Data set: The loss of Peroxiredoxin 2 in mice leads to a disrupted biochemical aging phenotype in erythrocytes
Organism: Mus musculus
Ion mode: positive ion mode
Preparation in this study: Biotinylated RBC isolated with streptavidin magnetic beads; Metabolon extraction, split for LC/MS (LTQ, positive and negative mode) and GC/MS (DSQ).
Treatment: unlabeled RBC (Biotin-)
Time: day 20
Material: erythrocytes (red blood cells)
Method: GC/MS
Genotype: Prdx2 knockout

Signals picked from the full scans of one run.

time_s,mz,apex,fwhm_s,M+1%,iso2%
659,132.8,3.5e5,1,-,-
663,204.2,3.3e5,1,23,-
681,73.0,3.5e6,1,-,-
681,313.3,2.6e6,1,20,7
681,117.1,2.4e6,1,8,5
681,75.0,2.3e6,1,8,7
681,129.0,1.2e6,2,-,-
681,132.0,7.3e5,1,-,-
681,145.1,6.6e5,1,-,-
681,74.1,5.3e5,1,-,-
681,55.1,4.9e5,1,-,-
681,131.1,4.4e5,1,-,-
682,129.1,8.3e5,2,-,-
692,73.1,1.2e6,1,-,-
692,217.1,8.6e5,1,22,6
692,305.2,7.7e5,1,-,-
695,204.2,9.0e5,1,24,14
695,147.1,6.7e5,2,19,16
695,320.2,5.2e5,1,32,15
695,191.2,3.8e5,1,-,-
697,92.1,4.7e6,1,9,1
697,91.1,3.6e6,1,-,-
697,274.3,8.0e5,1,19,4
697,57.1,5.9e5,1,7,-
697,55.1,3.8e5,1,-,-
697,133.1,4.5e5,2,-,-
715,387.3,4.8e5,1,31,-
716,299.1,1.9e6,1,25,12
716,73.1,1.7e6,1,12,-
716,211.0,7.6e5,1,14,11
716,297.1,6.9e5,1,-,-
716,315.2,4.2e5,1,28,14
716,72.3,3.3e5,1,-,-
721,73.0,1.6e6,1,-,-
721,147.1,5.8e5,3,-,-
721,299.1,5.1e5,1,22,-
723,75.0,9.6e5,2,9,26
723,129.0,5.6e5,1,-,-
723,339.3,5.1e5,1,23,16
724,117.1,7.1e5,1,11,8
724,55.1,4.1e5,1,-,-
729,341.6,4.4e5,2,-,-
729,72.3,3.4e5,2,-,-
729,73.0,2.9e6,1,12,-
729,117.0,1.8e6,1,11,7
729,75.0,1.5e6,1,6,11
729,341.4,1.1e6,1,32,7
729,129.0,7.9e5,1,-,-
729,132.1,7.3e5,1,-,-
729,145.2,5.8e5,1,14,-
729,55.1,4.1e5,1,-,-
744,91.1,2.6e6,2,-,-
744,302.4,7.5e5,1,25,-
744,133.1,4.2e5,1,-,-
745,92.1,3.6e6,1,10,2
745,57.2,5.6e5,1,-,-
750,204.2,3.8e5,1,-,-
750,72.5,4.9e5,1,-,-
754,73.0,2.7e6,1,11,-
754,204.1,1.3e6,1,25,16
754,387.2,9.3e5,2,39,20
754,299.1,8.9e5,1,27,11
754,147.1,8.3e5,2,16,12
754,128.9,5.4e5,2,-,-
754,217.2,5.1e5,1,-,-
755,75.0,8.0e5,2,10,25
755,91.0,4.0e5,1,-,-
755,67.1,3.6e5,1,-,-
755,117.0,3.4e5,2,-,-
757,258.2,4.9e5,1,22,11
784,92.1,4.3e6,1,8,2
784,91.1,3.0e6,1,-,-
784,330.5,7.1e5,1,21,-
784,57.1,5.0e5,1,11,15
784,133.1,4.9e5,1,-,-
784,55.1,3.7e5,1,-,-
802,73.0,1.8e6,2,-,-
821,72.5,3.7e5,2,-,-
833,206.5,3.4e5,2,-,-
852,147.1,4.2e5,17,-,-
879,133.2,6.2e5,1,-,-
879,119.1,5.1e5,1,-,-
879,134.1,3.4e5,1,-,-
883,333.4,2.3e6,2,32,5
883,374.4,2.2e6,2,32,4
883,359.4,1.5e6,2,36,-
883,373.4,1.5e6,1,-,-
883,261.3,9.4e5,2,27,9
883,113.1,7.3e5,2,-,-
883,166.2,7.3e5,2,-,-
883,139.2,6.8e5,2,-,-
883,260.3,6.6e5,2,-,-
883,221.2,5.6e5,2,-,-
883,167.2,5.5e5,2,-,-
883,359.2,4.0e5,3,-,-
883,464.5,3.8e5,1,36,-
883,76.1,1.3e6,2,-,-
883,125.2,1.2e6,2,-,-
883,151.2,1.2e6,2,-,-
883,165.2,1.1e6,2,-,-
